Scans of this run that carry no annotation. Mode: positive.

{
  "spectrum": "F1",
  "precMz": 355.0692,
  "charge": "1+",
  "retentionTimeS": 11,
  "peak_list": [[143.0390, 169], [191.7761, 140], [193.1826, 148], [193.2206, 135], [266.9986, 378], [268.9761, 120], [285.0091, 1000], [341.3033, 110], [341.3559, 450], [343.1456, 143]]
}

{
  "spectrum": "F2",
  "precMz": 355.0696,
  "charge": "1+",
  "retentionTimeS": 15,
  "peak_list": [[143.0413, 112], [191.7775, 135], [193.1883, 125], [193.2251, 162], [262.7051, 136], [266.9984, 373], [268.9767, 138], [285.0093, 1000], [341.3214, 452], [343.1239, 185]]
}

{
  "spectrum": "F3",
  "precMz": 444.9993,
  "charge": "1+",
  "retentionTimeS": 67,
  "peak_list": [[143.0252, 66], [193.1281, 55], [193.1630, 66], [193.2098, 51], [252.9718, 1000], [262.7098, 40], [341.3362, 182], [343.1320, 50], [426.9759, 158], [429.0877, 82]]
}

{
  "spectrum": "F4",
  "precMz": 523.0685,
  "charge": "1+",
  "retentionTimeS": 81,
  "peak_list": [[143.0381, 155], [182.0806, 416], [191.7742, 126], [193.1858, 117], [262.7126, 102], [341.3251, 364], [343.1320, 127], [363.1541, 97], [443.1109, 1000], [467.0424, 206]]
}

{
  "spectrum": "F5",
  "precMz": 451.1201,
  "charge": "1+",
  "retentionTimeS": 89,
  "peak_list": [[143.0407, 133], [148.0605, 121], [191.7771, 142], [193.1166, 146], [262.7076, 127], [276.0710, 161], [304.0663, 414], [341.2979, 425], [415.0970, 229], [433.1076, 1000]]
}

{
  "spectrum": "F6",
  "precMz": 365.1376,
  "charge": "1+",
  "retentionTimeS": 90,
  "peak_list": [[143.0409, 190], [154.0856, 130], [191.7767, 160], [193.0804, 119], [193.1727, 132], [193.2308, 120], [244.0271, 1000], [319.0410, 257], [341.3433, 443], [343.1318, 123]]
}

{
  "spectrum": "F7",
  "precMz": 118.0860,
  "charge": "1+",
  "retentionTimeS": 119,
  "peak_list": [[54.1117, 124], [54.1203, 133], [54.1231, 162], [54.1259, 122], [54.1283, 107], [54.1327, 125], [54.1457, 144], [54.1487, 134], [69.5147, 138], [72.0804, 1000]]
}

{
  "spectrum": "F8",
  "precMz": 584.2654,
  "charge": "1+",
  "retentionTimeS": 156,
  "peak_list": [[193.1985, 53], [204.0862, 223], [219.1335, 251], [341.3100, 168], [343.1292, 50], [366.1389, 1000], [422.2122, 750], [467.0426, 104], [474.9479, 51], [572.1328, 107]]
}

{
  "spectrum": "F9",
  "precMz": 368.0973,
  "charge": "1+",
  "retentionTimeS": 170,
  "peak_list": [[143.0325, 65], [193.1357, 38], [193.1509, 49], [193.2327, 65], [206.0441, 1000], [262.7132, 48], [307.6787, 38], [341.2694, 206], [343.1336, 45], [348.9417, 35]]
}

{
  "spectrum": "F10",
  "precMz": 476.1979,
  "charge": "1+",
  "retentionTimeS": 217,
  "peak_list": [[193.1775, 99], [262.7103, 95], [327.0901, 96], [341.3330, 323], [343.1329, 120], [345.1037, 1000], [430.1935, 70], [440.1756, 93], [458.1865, 321], [467.0367, 192]]
}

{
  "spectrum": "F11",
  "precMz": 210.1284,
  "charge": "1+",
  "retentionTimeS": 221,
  "peak_list": [[70.0647, 23], [141.1018, 162], [143.0306, 28], [169.0971, 30], [192.0924, 288], [193.0987, 1000], [193.1371, 30], [193.2283, 24], [194.1050, 499]]
}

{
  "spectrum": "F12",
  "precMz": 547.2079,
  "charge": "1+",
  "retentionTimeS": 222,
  "peak_list": [[192.0951, 96], [193.1589, 83], [193.2008, 82], [193.2323, 85], [210.1280, 247], [262.7100, 91], [338.0864, 1000], [341.3088, 266], [343.1305, 90], [467.0392, 154]]
}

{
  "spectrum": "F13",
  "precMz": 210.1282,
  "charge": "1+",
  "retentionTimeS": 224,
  "peak_list": [[192.0925, 257], [193.0987, 1000], [194.1049, 476]]
}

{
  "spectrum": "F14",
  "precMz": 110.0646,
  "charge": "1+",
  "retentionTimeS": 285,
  "peak_list": [[58.0696, 87], [82.0696, 1000], [100.0802, 684]]
}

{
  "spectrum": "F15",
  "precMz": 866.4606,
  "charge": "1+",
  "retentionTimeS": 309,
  "peak_list": [[341.3483, 280], [467.0460, 165], [542.2625, 143], [572.1348, 165], [575.3151, 152], [672.5458, 143], [743.4066, 336], [761.4156, 1000], [848.4401, 162], [854.6683, 267]]
}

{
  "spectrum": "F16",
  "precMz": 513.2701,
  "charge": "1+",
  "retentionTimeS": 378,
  "peak_list": [[143.0360, 123], [207.1118, 122], [235.1070, 351], [279.1698, 671], [303.1690, 352], [341.3507, 191], [341.3911, 263], [348.1908, 1000], [388.2213, 228], [467.0295, 221]]
}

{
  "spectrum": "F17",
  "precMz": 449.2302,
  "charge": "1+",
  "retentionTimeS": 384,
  "peak_list": [[143.0299, 31], [193.1862, 31], [227.1272, 1000], [272.1843, 30], [302.1404, 31], [320.1882, 221], [341.3630, 101], [343.1193, 33], [344.1530, 81], [348.1468, 110]]
}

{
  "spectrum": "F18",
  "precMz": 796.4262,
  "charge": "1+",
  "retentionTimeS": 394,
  "peak_list": [[341.3960, 164], [467.0282, 132], [516.2806, 162], [520.2782, 425], [572.1608, 122], [647.3204, 1000], [665.3307, 659], [672.5168, 159], [760.4009, 179], [778.4113, 341]]
}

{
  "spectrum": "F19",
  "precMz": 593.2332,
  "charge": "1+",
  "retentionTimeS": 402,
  "peak_list": [[193.2406, 107], [292.1177, 514], [303.1697, 202], [341.3194, 98], [341.3540, 359], [343.1096, 103], [417.2016, 1000], [467.0140, 199], [468.1535, 96], [572.0969, 225]]
}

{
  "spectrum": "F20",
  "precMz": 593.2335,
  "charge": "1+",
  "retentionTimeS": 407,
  "peak_list": [[193.1322, 60], [193.2122, 55], [292.1176, 463], [303.1708, 107], [341.3768, 168], [343.1643, 210], [417.2013, 1000], [466.9929, 89], [468.1472, 117], [572.0969, 79]]
}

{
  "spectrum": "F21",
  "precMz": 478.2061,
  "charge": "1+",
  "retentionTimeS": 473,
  "peak_list": [[143.0365, 92], [191.7711, 81], [193.1976, 84], [193.2154, 68], [193.2494, 53], [262.7062, 53], [302.1742, 1000], [341.3572, 249], [467.0269, 130], [467.1678, 56]]
}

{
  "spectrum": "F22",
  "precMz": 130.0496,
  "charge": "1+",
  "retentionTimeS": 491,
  "peak_list": [[54.1299, 152], [54.1329, 161], [54.1447, 208], [54.1496, 213], [54.1589, 135], [54.1684, 131], [54.1723, 170], [54.1852, 132], [69.5420, 136], [84.0440, 1000]]
}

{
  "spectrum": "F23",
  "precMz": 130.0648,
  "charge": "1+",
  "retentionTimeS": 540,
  "peak_list": [[54.1346, 227], [54.1372, 186], [54.1458, 303], [54.1529, 226], [54.1609, 293], [54.1653, 226], [54.1952, 184], [54.2064, 200], [69.5659, 172], [84.0440, 1000]]
}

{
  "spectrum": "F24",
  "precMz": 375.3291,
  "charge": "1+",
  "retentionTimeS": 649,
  "peak_list": [[143.0362, 157], [191.7709, 160], [211.2046, 212], [262.7126, 119], [307.6850, 138], [313.2367, 1000], [341.2596, 77], [341.3681, 449], [343.1332, 119], [353.2101, 87]]
}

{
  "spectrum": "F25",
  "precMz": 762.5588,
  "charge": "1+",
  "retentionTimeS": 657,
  "peak_list": [[262.7131, 151], [341.3916, 523], [343.1383, 127], [348.9216, 108], [467.0485, 299], [474.9209, 125], [571.8722, 135], [572.1306, 208], [672.5466, 283], [745.5293, 1000]]
}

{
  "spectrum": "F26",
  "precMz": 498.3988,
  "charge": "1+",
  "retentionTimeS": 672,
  "peak_list": [[143.0389, 47], [191.7782, 55], [262.7069, 84], [341.3883, 232], [343.1284, 81], [353.2941, 47], [467.0329, 164], [474.9201, 60], [480.8216, 76], [481.3723, 1000]]
}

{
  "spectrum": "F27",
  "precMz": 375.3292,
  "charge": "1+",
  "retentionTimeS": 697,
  "peak_list": [[143.0310, 110], [191.7697, 96], [193.1989, 66], [211.2049, 219], [313.2367, 1000], [319.6826, 100], [341.2733, 129], [341.3710, 275], [341.4117, 289], [343.1157, 150]]
}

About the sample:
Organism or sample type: Homo sapiens
Instrument: LTQ Orbitrap
Material: urine
Time: 48 h
Method: positive ionization, DDA, LTQ Orbitrap
Treatment: bilberry (Vaccinium myrtillus) supplement
Study: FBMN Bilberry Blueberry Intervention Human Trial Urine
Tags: Metabolomics, Clinical trial, Human Urine, High Resolution LC-MS
